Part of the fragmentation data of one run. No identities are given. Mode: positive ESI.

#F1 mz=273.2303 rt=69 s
over 50%:
255.0971 / 245.1136 / 159.0988
15 to 50%:
187.1307 / 175.0095 / 199.0306 / 227.0465 / 256.1292 / 240.0257 / 147.0998 / 186.0167 / 189.0269 / 173.0825 / 202.9393 / 213.0762 / 253.0059 / 242.1492 / 162.9823
up to 15%:
143.9956 / 240.1557 / 254.0464 / 160.1151 / 208.0073 / 146.0139 / 212.1120 / 131.1157 / 200.0547 / 225.9603 / 237.2060 / 178.0843 / 228.1469 / 257.9819 / 215.0620 / 128.0530 / 185.1324 / 171.9938

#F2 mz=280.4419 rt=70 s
over 50%:
208.0534
15 to 50%:
262.0419
up to 15%:
205.1013 / 209.0152 / 176.0601 / 178.0723 / 187.0115 / 202.0535 / 179.0249 / 188.0691 / 159.0657 / 263.0510 / 249.0687 / 177.0988 / 189.1189 / 131.0390 / 145.0154 / 191.9444 / 247.9440 / 245.1829 / 244.9732 / 219.9436 / 135.0910 / 160.9774 / 147.9916 / 206.0232 / 265.9707 / 105.0845 / 263.2802 / 219.1574 / 163.9679 / 194.9135 / 233.0097 / 165.1036 / 204.0712 / 234.0814

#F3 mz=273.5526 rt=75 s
over 50%:
242.0195
15 to 50%:
245.0724 / 256.0577 / 144.0677 / 175.0285
up to 15%:
255.0492 / 199.0704 / 253.9567 / 159.0891 / 227.1553 / 228.1924 / 137.1467 / 243.1156 / 187.1579 / 203.0329 / 240.1444 / 230.9222 / 200.1426 / 241.0087 / 226.0676 / 179.9903 / 258.0578 / 259.3035 / 175.1467 / 127.0777 / 172.9660 / 254.1971 / 198.0530 / 194.2138 / 201.9944 / 188.9926 / 217.0584 / 201.0751 / 225.1155 / 257.0946 / 188.0533

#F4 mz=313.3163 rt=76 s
over 50%:
123.1380 / 280.0071 / 257.2078 / 202.2094 / 297.1207 / 293.9986 / 296.1586
15 to 50%:
172.0397 / 295.1477 / 111.1286 / 224.9280 / 238.9910 / 201.0997 / 310.8343 / 107.0528 / 250.2061 / 216.9278 / 117.1150 / 293.2406 / 294.1806 / 249.2094 / 270.2719 / 215.1060 / 286.0546 / 192.9698 / 103.0435 / 267.1740 / 229.1602 / 279.2448 / 227.2366 / 294.7662 / 170.1780 / 228.1157 / 277.0533 / 284.0037 / 291.3118

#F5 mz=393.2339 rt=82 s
over 50%:
268.1020
15 to 50%:
375.2689 / 269.1965 / 278.9611 / 267.1113 / 283.0728 / 199.0004 / 377.2876 / 251.0755 / 149.0089 / 376.1869 / 259.8691
up to 15%:
282.0604 / 278.0842 / 373.9545 / 241.1827 / 335.2346 / 251.2739 / 249.0805 / 258.0826 / 379.0738 / 293.1677 / 281.0945 / 270.2718 / 297.2478 / 293.9282 / 346.0219 / 134.1225 / 376.4125 / 265.0338 / 346.2236 / 354.8351 / 374.1346 / 251.8052 / 391.1367 / 260.1332

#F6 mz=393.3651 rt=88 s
over 50%:
268.0973 / 375.1775 / 269.0330
15 to 50%:
335.1847 / 267.1768 / 281.1039 / 377.2327 / 269.1990 / 376.3046 / 350.1784 / 374.8617 / 349.0694
up to 15%:
278.0219 / 310.1472 / 212.1469 / 236.9596 / 371.3691 / 307.2368 / 299.9904 / 353.1942 / 376.9643 / 215.1155 / 270.1285 / 373.2701 / 363.0531 / 199.1399 / 370.9082 / 300.9643 / 209.0531 / 253.1211 / 279.9052 / 355.2406 / 173.1382 / 323.2289 / 280.0623 / 374.0244

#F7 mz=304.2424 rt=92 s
over 50%:
274.0385
15 to 50%:
237.9881 / 273.0004 / 256.0385 / 280.7830
up to 15%:
285.1379 / 286.0240 / 230.0190 / 275.1437 / 238.9714 / 216.0554 / 284.0126 / 244.3049 / 255.0754 / 257.1400 / 231.0608 / 214.0518 / 256.8968 / 258.0259 / 217.0860 / 289.0532 / 193.0532 / 243.0280 / 196.9814 / 201.0394 / 286.9902 / 183.9609 / 290.9595 / 267.1339 / 191.1468 / 226.9918 / 215.1461 / 239.8654 / 179.0533 / 226.0217 / 230.1650

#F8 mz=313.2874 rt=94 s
over 50%:
295.1343 / 297.0180 / 258.1502 / 137.1618
15 to 50%:
267.1328 / 205.0319 / 123.1046 / 251.7736 / 111.0847 / 177.1060 / 217.9907 / 172.2094 / 179.0562 / 253.9017 / 268.0218 / 118.9906 / 295.9518 / 255.9281 / 277.9594 / 158.9906 / 282.0221 / 229.0218 / 239.1203 / 275.9592 / 257.0277 / 156.0220 / 280.8972 / 219.0688 / 160.9907 / 187.0587 / 253.1300 / 173.1580 / 139.0860
up to 15%:
243.0843 / 276.2179 / 201.0530

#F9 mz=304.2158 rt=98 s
over 50%:
274.0559 / 238.0120
15 to 50%:
273.0071 / 285.1439 / 230.0612 / 255.9567 / 280.7335 / 287.1161
up to 15%:
284.8903 / 285.8889 / 285.3369 / 284.0147 / 144.9280 / 245.1061 / 257.1179 / 281.7633 / 230.9487 / 258.1110 / 203.1171 / 269.0641 / 205.9280 / 244.1790 / 215.8635 / 259.1562 / 282.1360 / 275.0901 / 238.9938 / 164.0532 / 194.0524 / 130.1111 / 288.1161 / 299.8651 / 187.1154 / 260.0354 / 188.2095 / 216.9996

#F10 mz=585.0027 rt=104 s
over 50%:
304.0469
up to 15%:
505.9705 / 303.1136 / 564.3235 / 565.6291 / 538.6622 / 540.6965 / 386.4585 / 304.9659 / 525.8036 / 568.2731 / 565.3046 / 452.1469 / 566.0555 / 516.7092 / 547.8577 / 398.1477 / 583.4283 / 547.2729 / 548.9691 / 393.3689 / 520.8108 / 541.1471 / 579.6158 / 317.7729 / 568.9814 / 340.9023 / 422.9913 / 512.3362 / 474.3343 / 347.1469 / 256.0531 / 454.8027 / 494.1802 / 488.1468 / 419.9628

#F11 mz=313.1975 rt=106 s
over 50%:
295.1648 / 280.1597 / 257.1962
15 to 50%:
204.9300 / 225.0885 / 251.0690 / 214.1058 / 231.1783 / 282.9983 / 293.9763 / 267.1688 / 295.8635 / 269.8967 / 173.0217 / 268.2110 / 222.2407 / 162.9591 / 135.1416 / 161.1037 / 159.1582 / 228.2094 / 254.2093 / 133.0435 / 189.0372 / 109.1370 / 191.1257 / 233.0745 / 293.0942 / 145.1157 / 212.1155 / 265.1155 / 303.0533 / 256.0939 / 258.0215 / 281.0526 / 123.0218

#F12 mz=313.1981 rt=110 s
over 50%:
294.0773 / 293.1484 / 295.1755 / 109.1297 / 216.0662 / 297.1433 / 191.0681 / 294.8448
15 to 50%:
287.3041 / 279.1780 / 159.9283 / 233.9640 / 203.2404 / 184.1781 / 133.1034 / 192.1088 / 135.1183 / 267.1691 / 251.9905 / 257.0949 / 227.1369 / 149.0475 / 237.0446 / 243.0531 / 280.0449 / 296.8660 / 228.1075 / 206.0526 / 295.9279 / 254.2391 / 264.9598 / 154.1784 / 266.0513 / 257.2732 / 187.1839 / 186.9907

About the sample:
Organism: Fungi
Acquired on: amaZon X
Preparation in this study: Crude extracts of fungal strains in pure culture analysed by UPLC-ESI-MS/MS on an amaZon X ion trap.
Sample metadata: material: crude extract of pure fungal culture; setting: root endosphere isolate; method: UPLC-ESI-MS/MS, amaZon X
Title: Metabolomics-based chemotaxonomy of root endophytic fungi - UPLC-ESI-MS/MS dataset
